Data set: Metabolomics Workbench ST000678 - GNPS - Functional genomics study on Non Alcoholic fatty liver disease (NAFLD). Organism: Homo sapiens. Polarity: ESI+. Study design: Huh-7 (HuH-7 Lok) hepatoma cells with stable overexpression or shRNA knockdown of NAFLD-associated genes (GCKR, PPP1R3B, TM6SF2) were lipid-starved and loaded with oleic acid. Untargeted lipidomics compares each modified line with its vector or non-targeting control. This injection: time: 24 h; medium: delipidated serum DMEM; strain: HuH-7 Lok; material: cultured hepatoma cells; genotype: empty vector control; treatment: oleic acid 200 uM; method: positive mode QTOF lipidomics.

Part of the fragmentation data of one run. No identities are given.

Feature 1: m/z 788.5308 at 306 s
above 70% of base peak: 730.5302, 339.2888, 771.5161, 184.0725
30-70%: 363.2860, 335.2572, 337.2757
10-30%: 730.5018, 311.2526, 753.5021, 770.5844, 309.2397, 311.2650, 729.4062, 365.3060, 729.4512, 518.2793, 647.5056, 786.0469
below 10%: 599.4781, 603.5218, 459.1971, 603.5448, 647.5666, 729.5319, 697.5142, 770.5156, 729.5174

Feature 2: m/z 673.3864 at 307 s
above 70% of base peak: 673.3859, 656.5531
30-70%: 184.0703, 395.2989, 656.5013
10-30%: 614.4336

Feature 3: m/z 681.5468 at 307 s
above 70% of base peak: 681.5440
10-30%: 622.4772
below 10%: 498.4860, 184.0725, 621.3066, 664.4564, 468.4782, 185.0740, 186.0775, 621.2789, 639.3336, 621.3467, 335.1807, 608.3865, 509.1989

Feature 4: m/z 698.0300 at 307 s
above 70% of base peak: 638.4500
30-70%: 514.4581, 639.4539
10-30%: 515.4597
below 10%: 698.0247, 146.9794, 474.4791

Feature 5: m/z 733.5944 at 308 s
above 70% of base peak: 675.5442
10-30%: 184.0709
below 10%: 455.3115, 301.1410, 548.4754, 673.4208

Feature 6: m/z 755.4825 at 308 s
above 70% of base peak: 755.4810, 697.5223
10-30%: 638.4395, 184.0740, 638.4656, 365.1386
below 10%: 572.5108, 696.4764, 514.4493, 614.5039, 514.4753, 696.3803, 697.5745, 453.3426, 185.0772, 698.5106, 572.4736

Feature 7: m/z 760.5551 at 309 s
above 70% of base peak: 702.5054
30-70%: 760.5648
10-30%: 184.0723
below 10%: 700.4966, 601.5070

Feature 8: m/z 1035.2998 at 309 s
above 70% of base peak: 643.3100, 975.4418
30-70%: 700.5002, 975.4025

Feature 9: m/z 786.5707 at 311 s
above 70% of base peak: 786.5728, 728.5223
10-30%: 184.0726
below 10%: 701.4917, 645.5503

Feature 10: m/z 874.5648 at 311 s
above 70% of base peak: 385.2722, 375.2893
30-70%: 575.5042, 518.1593, 816.6166, 857.5269, 839.5255
10-30%: 603.5263, 691.4670, 700.4834, 815.4648
below 10%: 821.4888, 857.5649, 184.0741, 814.5178, 821.5237, 382.1839, 816.5599, 577.5204, 856.4592, 603.5604, 597.4954, 59.0635, 814.4058, 602.2844, 601.5259, 685.5178, 856.5641

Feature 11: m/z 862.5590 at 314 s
above 70% of base peak: 804.6097, 862.5653
10-30%: 363.2900, 845.5367, 385.2740, 387.2888, 361.2760, 827.5323
below 10%: 184.0729, 809.4997

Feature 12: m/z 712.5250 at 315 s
above 70% of base peak: 712.5189
10-30%: 184.0725, 523.4685
below 10%: 701.5628, 529.4233, 571.4745, 653.4219, 700.4755, 695.4771, 701.4895, 664.4925, 653.3825, 653.4573, 540.4809, 710.2753

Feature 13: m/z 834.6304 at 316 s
above 70% of base peak: 776.5771
10-30%: 184.0721
below 10%: 649.5076, 649.5383, 522.3505, 752.4995, 723.5351, 790.5170, 817.5527

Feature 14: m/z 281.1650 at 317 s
above 70% of base peak: 151.0278, 150.0255
30-70%: 149.0226
10-30%: 281.1638, 207.0902
below 10%: 206.0885, 205.0863, 123.0332, 122.0307, 121.0284

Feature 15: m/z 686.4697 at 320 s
above 70% of base peak: 545.4534
30-70%: 391.2842
10-30%: 279.1595, 149.0226, 184.0722
below 10%: 205.0838, 311.2589, 167.0319

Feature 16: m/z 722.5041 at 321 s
above 70% of base peak: 722.5131
10-30%: 537.4924, 550.4874
below 10%: 184.0727, 705.4891, 663.4442, 663.4705, 185.0794, 327.2861, 313.2776, 663.4258, 581.4607, 705.4478, 539.4373, 133.0876, 718.5373, 716.5146, 563.5156, 549.5084, 533.4420, 59.0643

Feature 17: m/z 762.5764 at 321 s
above 70% of base peak: 704.5226
10-30%: 762.5731, 184.0732

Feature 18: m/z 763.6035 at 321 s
above 70% of base peak: 705.5255
10-30%: 184.0733
below 10%: 704.5214, 185.0770

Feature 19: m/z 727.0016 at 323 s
above 70% of base peak: 667.4292, 543.4377
10-30%: 521.4538, 668.4345, 727.0054, 146.9814, 544.4440, 184.0737
below 10%: 522.4571

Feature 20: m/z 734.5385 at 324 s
above 70% of base peak: 549.4870
10-30%: 339.2901
below 10%: 676.5260, 184.0731, 313.2739, 575.5037

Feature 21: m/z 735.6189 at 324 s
above 70% of base peak: 677.5554, 550.4901
10-30%: 184.0729
below 10%: 549.4880, 340.2948, 339.2878, 576.5089

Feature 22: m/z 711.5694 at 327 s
above 70% of base peak: 652.4660
30-70%: 528.4746
below 10%: 488.4849

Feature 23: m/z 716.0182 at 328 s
above 70% of base peak: 716.0146, 184.0726
10-30%: 704.5134, 705.5241
below 10%: 476.3088, 704.5552, 601.9013, 455.7832, 656.4355, 705.5598, 450.2739, 488.4816, 532.4476, 713.7068, 668.4465, 166.0605, 146.9863, 185.0844, 543.4469, 714.2668

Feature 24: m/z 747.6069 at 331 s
above 70% of base peak: 689.5587
30-70%: 575.4980, 184.0724
below 10%: 469.3293, 730.5295, 301.1422, 469.3597, 729.6086, 740.5356, 562.5035, 741.5240, 311.2543, 742.5276, 729.5248, 339.2979

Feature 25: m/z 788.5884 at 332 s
above 70% of base peak: 730.5364
10-30%: 788.5901, 184.0729

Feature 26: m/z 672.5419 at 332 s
above 70% of base peak: 654.5355
30-70%: 672.5415, 492.4777
10-30%: 236.2387, 474.4662
below 10%: 510.4907, 264.2675, 655.4679, 476.4748, 224.2404, 462.4733, 637.5140, 655.5159

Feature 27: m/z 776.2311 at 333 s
above 70% of base peak: 776.2281
30-70%: 718.5363
10-30%: 371.0993, 355.0686, 717.4424, 429.0877, 445.1204, 730.5417, 593.4523, 184.0724, 741.1962, 503.1104, 281.0525, 341.0188
below 10%: 267.0015, 223.0640, 297.0808, 519.1378, 571.4718, 731.5447, 415.0275, 389.1050, 730.5820, 773.9838, 752.5389, 297.0996

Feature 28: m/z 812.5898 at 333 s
above 70% of base peak: 627.5261, 754.5364
10-30%: 626.5189, 625.5195
below 10%: 184.0721, 340.2958, 752.5200, 339.2896, 341.2971

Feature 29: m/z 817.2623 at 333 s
above 70% of base peak: 730.5371
30-70%: 339.2908, 363.2910
10-30%: 364.2957, 340.2895, 800.5541, 184.0714
below 10%: 800.5876, 219.1737, 817.2714, 365.3057, 799.5294, 526.2903, 688.3878, 782.5614, 308.1263, 470.2174, 752.5389, 744.4478, 338.2902, 364.1783, 392.3207, 782.5209, 744.4772

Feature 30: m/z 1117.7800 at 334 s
above 70% of base peak: 752.5185, 1117.7863
30-70%: 753.5244
below 10%: 693.4469, 694.4528, 569.4609, 754.5248, 730.5436

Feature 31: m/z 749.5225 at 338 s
above 70% of base peak: 749.5258
30-70%: 564.5051
10-30%: 339.2871, 313.2739
below 10%: 476.3143, 563.5020, 184.0713, 622.3987, 691.5820, 690.5057, 690.4769, 691.5412, 547.4823, 731.5143, 608.4911

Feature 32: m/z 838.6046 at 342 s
above 70% of base peak: 780.5540
30-70%: 838.5928
10-30%: 184.0723
below 10%: 653.5399, 697.5099

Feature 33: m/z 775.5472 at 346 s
above 70% of base peak: 339.2889, 775.5540
10-30%: 590.5219
below 10%: 757.5361, 184.0728, 603.5304

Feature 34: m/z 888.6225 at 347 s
above 70% of base peak: 830.5700
10-30%: 888.6238, 184.0739
below 10%: 628.5505, 757.5503, 703.5579, 628.5275

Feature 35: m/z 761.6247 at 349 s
above 70% of base peak: 703.5743
10-30%: 761.6166, 184.0730
below 10%: 576.5063

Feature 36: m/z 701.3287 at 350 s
above 70% of base peak: 560.4750
10-30%: 184.0710, 559.4712
below 10%: 684.4458, 286.2431, 521.4999, 683.5345, 521.5361

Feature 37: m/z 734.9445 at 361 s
above 70% of base peak: 184.0731
30-70%: 185.0760
10-30%: 186.0771
below 10%: 124.9991, 732.2189

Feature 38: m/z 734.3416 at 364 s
above 70% of base peak: 184.0730
30-70%: 185.0761
10-30%: 186.0776
below 10%: 732.2141, 125.0000

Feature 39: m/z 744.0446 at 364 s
above 70% of base peak: 184.0728, 732.5543
30-70%: 733.5558
10-30%: 744.0423, 695.4587
below 10%: 571.4731, 572.4723, 696.4620, 549.4850, 146.9817, 476.3142, 478.3288, 684.4669, 125.0015, 560.4724

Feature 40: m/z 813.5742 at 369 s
above 70% of base peak: 628.5378
10-30%: 627.5319
below 10%: 341.3055, 342.3086

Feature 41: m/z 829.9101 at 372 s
above 70% of base peak: 184.0730, 746.5735, 771.5697
10-30%: 812.5574, 811.6079, 771.6053, 644.5881, 629.5460, 796.4836
below 10%: 185.0735, 629.5182, 811.5887, 747.5799, 627.5402, 746.5981, 784.5766, 758.5729, 647.5267, 642.5656, 629.5696, 771.4642, 124.9976

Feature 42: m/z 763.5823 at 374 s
above 70% of base peak: 763.5801
10-30%: 578.5214, 623.5001
below 10%: 184.0726, 746.5686, 758.5662, 186.0779, 185.0766, 622.4863, 577.5093, 187.0805, 591.5277, 622.5264, 577.5362, 720.4515, 709.4899, 188.0815, 597.4840

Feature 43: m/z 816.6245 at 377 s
above 70% of base peak: 758.5673
10-30%: 631.5544, 184.0726
below 10%: 675.5243, 630.5507, 629.5482

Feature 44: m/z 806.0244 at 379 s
above 70% of base peak: 747.5721
30-70%: 184.0736
10-30%: 747.4935, 623.5024, 748.5782
below 10%: 746.5659, 785.5958, 784.5908, 785.5679, 786.5813, 185.0737, 601.5189, 650.5255

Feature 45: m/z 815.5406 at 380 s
above 70% of base peak: 630.5527
10-30%: 629.5500
below 10%: 674.5181

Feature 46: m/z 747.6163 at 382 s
above 70% of base peak: 184.0724
30-70%: 185.0753
10-30%: 745.1867
below 10%: 124.9997, 86.0976

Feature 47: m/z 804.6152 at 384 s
above 70% of base peak: 746.5677
30-70%: 804.6113
10-30%: 184.0729
below 10%: 649.5186, 663.5377

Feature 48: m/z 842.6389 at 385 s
above 70% of base peak: 784.5830
10-30%: 842.6347, 184.0726
below 10%: 657.5713

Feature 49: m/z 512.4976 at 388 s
above 70% of base peak: 512.4999, 494.4905
10-30%: 256.2635
below 10%: 284.2990, 238.2514, 266.2870, 274.2816, 228.2261, 476.4825

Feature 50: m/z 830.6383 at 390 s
above 70% of base peak: 772.5837
30-70%: 830.6351
10-30%: 184.0739
below 10%: 602.5209, 743.5426, 771.4886, 647.5015

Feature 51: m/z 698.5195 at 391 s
above 70% of base peak: 698.5130
10-30%: 335.2575, 364.2626, 363.2867, 557.4933
below 10%: 336.2289, 309.2416, 680.5186, 243.2118, 390.2746, 681.4658, 458.2651, 238.2492, 350.2454, 486.2914, 271.2404, 177.1635, 339.2705, 349.2635, 135.1172, 486.3012, 438.2969, 237.2279, 215.1789, 121.1004, 159.1120, 266.2822
